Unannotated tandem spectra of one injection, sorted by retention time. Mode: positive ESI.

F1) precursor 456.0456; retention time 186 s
**above 50% of base peak** 398.0887 456.0470
**below 15%** 301.0367 420.0710 199.0178 406.4898 428.1958 266.3288 363.0993 346.2939

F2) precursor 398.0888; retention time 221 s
**above 50% of base peak** 398.0888
**15-50%** 301.0355
**below 15%** 199.0167 313.0355 283.0250 185.0008 157.9897 166.9897 333.0276 241.0148 309.0399 224.9962 210.0112 131.9744 291.0326 182.0137 101.9637 266.0587 338.0673 270.0197 214.0048 277.9626 293.0463 141.9949 337.0636 254.0222 224.0115 266.0244

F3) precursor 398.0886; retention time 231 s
**above 50% of base peak** 398.0886
**below 15%** 199.0167 301.0359 283.0260 333.0253 166.9899 185.0011 241.0145 157.9909 182.0139 313.0352 210.0103 252.0061 265.0167 173.0141 257.9395

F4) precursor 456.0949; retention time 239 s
**above 50% of base peak** 456.0947
**15-50%** 412.1042 282.0299
**below 15%** 414.0828 420.0734 438.0829 86.0607 300.0424 206.0356 286.1406 298.0251 187.0161 396.0757 189.0873 143.9747 270.0274 256.0156 300.0060 281.0222

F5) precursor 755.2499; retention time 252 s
**above 50% of base peak** 755.2543
**15-50%** 398.0883 583.1710 370.0944
**below 15%** 112.0760 512.1270 199.0168 201.0324 455.1105 278.0555 411.0836 303.0958 594.5770 183.0222 684.2158 342.9413 504.1327 284.0336 302.8258 75.0276 199.1856 157.0195 181.0227 184.0593 135.1522

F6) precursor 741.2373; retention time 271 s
**above 50% of base peak** 741.2386
**15-50%** 569.1541 398.0895 370.0910
**below 15%** 541.1563 455.1114 201.0322 512.1339 713.2396 199.0177 112.0765 266.0227 268.0386 586.1700 284.0306 338.0572 327.6743 240.0412 183.0213 151.0502 100.9251

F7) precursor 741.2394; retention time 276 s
**above 50% of base peak** 741.2388
**15-50%** 569.1545 398.0874
**below 15%** 370.0940 713.2407 201.0322 541.1591 112.0760 238.0269 455.1084 360.4204 397.0656 199.0189 224.9958 182.0388

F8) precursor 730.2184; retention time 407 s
**above 50% of base peak** 730.2175
**below 15%** 577.1768 312.6645 511.1674 493.1587 141.1028 594.2136 432.4160 448.7375 494.1402 139.0870 284.1901 178.2251 266.2304 116.0100 99.0486 98.0970 81.8879

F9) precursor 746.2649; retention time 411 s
**above 50% of base peak** 474.2326 746.2634 610.2498 430.2072
**below 15%** 312.6862 373.1841 412.2793 694.3077 255.9371 702.1445 176.9450 98.9214

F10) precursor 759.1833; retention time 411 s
**above 50% of base peak** 759.1848 623.1670
**15-50%** 405.1230 348.0652 404.1140
**below 15%** 540.1233 347.0568 471.1351 361.0984 365.0667 312.6724 346.0447 540.5144 104.9060 137.0239 164.0355 352.0378

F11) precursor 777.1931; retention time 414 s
**above 50% of base peak** 597.1516
**15-50%** 641.1783 540.1316 777.1948 462.1440 405.1252
**below 15%** 733.1680 379.1045 623.1657 404.1120 445.1166 378.0984 348.0657 322.0851 461.1337 488.1159 361.0956 347.0573 514.1119 522.1199 388.0956 759.1800 320.0714 377.0928 579.1382 444.1078 169.1084 278.0358

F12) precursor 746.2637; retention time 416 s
**above 50% of base peak** 474.2320 746.2645 610.2502 430.2057
**15-50%** 373.1866
**below 15%** 386.1797 566.2120 500.2078 579.8436 457.4925 85.9930

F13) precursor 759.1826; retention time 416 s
**above 50% of base peak** 759.1836 623.1679
**15-50%** 405.1223 404.1143 348.0648
**below 15%** 540.1308 361.0968 365.0666 347.0553 308.0106 194.0808 137.0238 321.0788 488.1577 431.1017 374.0825 330.0547 325.9532 141.1026 320.0698 568.1282 387.0771 471.1305 403.1071 291.0071 522.1184 432.1017 483.0757

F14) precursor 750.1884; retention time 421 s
**above 50% of base peak** 750.1887 513.1266
**15-50%** 531.1396
**below 15%** 241.1273

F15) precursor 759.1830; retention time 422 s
**above 50% of base peak** 759.1834 623.1676
**15-50%** 405.1223 348.0644 404.1148
**below 15%** 540.1318 361.0971 347.0579 194.0821 308.0109 471.1328 623.2712 432.1051 568.1246 485.1815 374.0828 387.0753 371.7292 744.4348 204.0805 403.1035 291.0075 239.9658 642.0504

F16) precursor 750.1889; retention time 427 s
**above 50% of base peak** 750.1893 513.1255
**15-50%** 531.1368
**below 15%** 495.1152 549.1500 458.0812 596.1622 96.0813 667.1527 456.0685 640.1495 446.0850 430.0934 395.1194 532.1146 455.0814 448.1006 557.1161 137.0236 496.1026 578.1597 541.1262 554.5233 597.1419 85.0628 648.5315 294.1006 84.0267

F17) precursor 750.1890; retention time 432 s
**above 50% of base peak** 750.1893 513.1258
**15-50%** 531.1350
**below 15%** 495.1158 456.0676 476.0968 458.0857 430.0877 549.1453 704.3773 121.1039 193.1105

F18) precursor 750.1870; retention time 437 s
**above 50% of base peak** 750.1888 513.1251
**15-50%** 531.1354
**below 15%** 145.1611 76.9594

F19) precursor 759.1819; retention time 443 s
**above 50% of base peak** 759.1835 623.1674
**15-50%** 405.1225 404.1140 348.0638
**below 15%** 540.1313 361.0974 347.0562 365.0674 194.0817 488.1531 137.0236 568.1228 431.1026 330.0550 403.1087 308.0085 487.1514 388.0849 432.1071 332.0713 606.1439 566.1452 405.1716 192.0665 471.1347 443.1011 291.0076

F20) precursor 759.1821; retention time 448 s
**above 50% of base peak** 759.1832 623.1673
**15-50%** 405.1224 404.1143 348.0642
**below 15%** 540.1313 361.0986 347.0557 365.0669 137.0232 194.0812 431.0989 308.0092 387.0725 568.1223 488.1590 522.1222 471.1343 605.1613 432.1045 291.0059 487.1537 141.1024 470.1270 192.0656 330.0548 374.0819 389.0919

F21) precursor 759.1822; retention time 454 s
**above 50% of base peak** 759.1830 623.1671
**15-50%** 405.1227 404.1146 348.0640
**below 15%** 540.1290 361.0997 347.0569 194.0813 365.0659 387.0751 137.0234 431.1021 487.1527 470.1271 141.1025 432.1048 330.0542 522.1193 471.1334 308.0106 403.1102 624.1686 568.1195 622.1605 332.0703 427.1081 204.0790

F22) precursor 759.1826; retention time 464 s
**above 50% of base peak** 759.1836 623.1672
**15-50%** 348.0642 405.1205 404.1146
**below 15%** 365.0655 361.0962 192.0650 526.0275 194.0812 540.1304 218.8156

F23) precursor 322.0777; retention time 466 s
**above 50% of base peak** 299.0618
**below 15%** 281.0510 283.0305 267.0006 265.0200

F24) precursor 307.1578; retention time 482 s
**above 50% of base peak** 229.0015
**15-50%** 307.1577 214.9856 257.0327 255.0537 213.0065 247.0129 239.0586
**below 15%** 241.0375 219.9888 230.9801 232.9976 225.0430 248.9906 261.0153 197.0113 267.0897 283.0853 198.9913 203.0272 275.0428 80.9483 95.0857 167.1064 155.9899

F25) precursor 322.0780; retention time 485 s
**above 50% of base peak** 299.0619
**15-50%** 281.0509
**below 15%** 283.0298 267.0006 263.2367 91.0580 97.1017 215.2736 158.9634 99.0317

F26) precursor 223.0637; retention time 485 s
**above 50% of base peak** 223.0637
**15-50%** 149.0235
**below 15%** 209.0120 177.0548 207.0318 140.9614 81.0707 93.0706 121.1013 119.0865 163.8094 91.0577

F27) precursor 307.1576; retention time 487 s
**above 50% of base peak** 229.0016
**15-50%** 214.9861 307.1572 257.0330 255.0530 213.0065 247.0127
**below 15%** 239.0587 230.9810 232.9962 241.0379 283.0844 197.0117 198.9909 225.0435 219.9884 267.0905 248.9910 275.0428 261.0149 203.0276 80.9483 231.0155 210.9908 217.0033 277.1823 196.9743

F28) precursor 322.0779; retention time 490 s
**above 50% of base peak** 299.0619
**15-50%** 281.0511
**below 15%** 283.0305 267.0000 281.1738 160.8938 80.9488

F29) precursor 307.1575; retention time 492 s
**above 50% of base peak** 229.0017
**15-50%** 214.9862 307.1580 257.0330 213.0068 255.0537 247.0119
**below 15%** 239.0584 232.9964 230.9817 225.0430 241.0381 197.0120 267.0909 283.0854 198.9908 219.9895 248.9925 275.0443 261.0154 80.9487 210.9920 149.0241 257.0577 252.0194 215.0063 95.0863 85.8703

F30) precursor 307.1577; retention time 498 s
**above 50% of base peak** 229.0016
**15-50%** 307.1576 214.9860 257.0329 213.0068 255.0534 247.0125
**below 15%** 230.9810 239.0588 232.9961 225.0435 197.0124 241.0382 283.0862 219.9886 198.9908 248.9915 267.0912 275.0439 203.0273 210.9922 261.0159 136.9041 246.0710

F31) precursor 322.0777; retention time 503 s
**above 50% of base peak** 299.0617
**below 15%** 281.0511 283.0302 266.9998 83.0863

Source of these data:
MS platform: Q Exactive
Material: siderophore standard mixture
Run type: standard
Dose: 100 uM iron
Title: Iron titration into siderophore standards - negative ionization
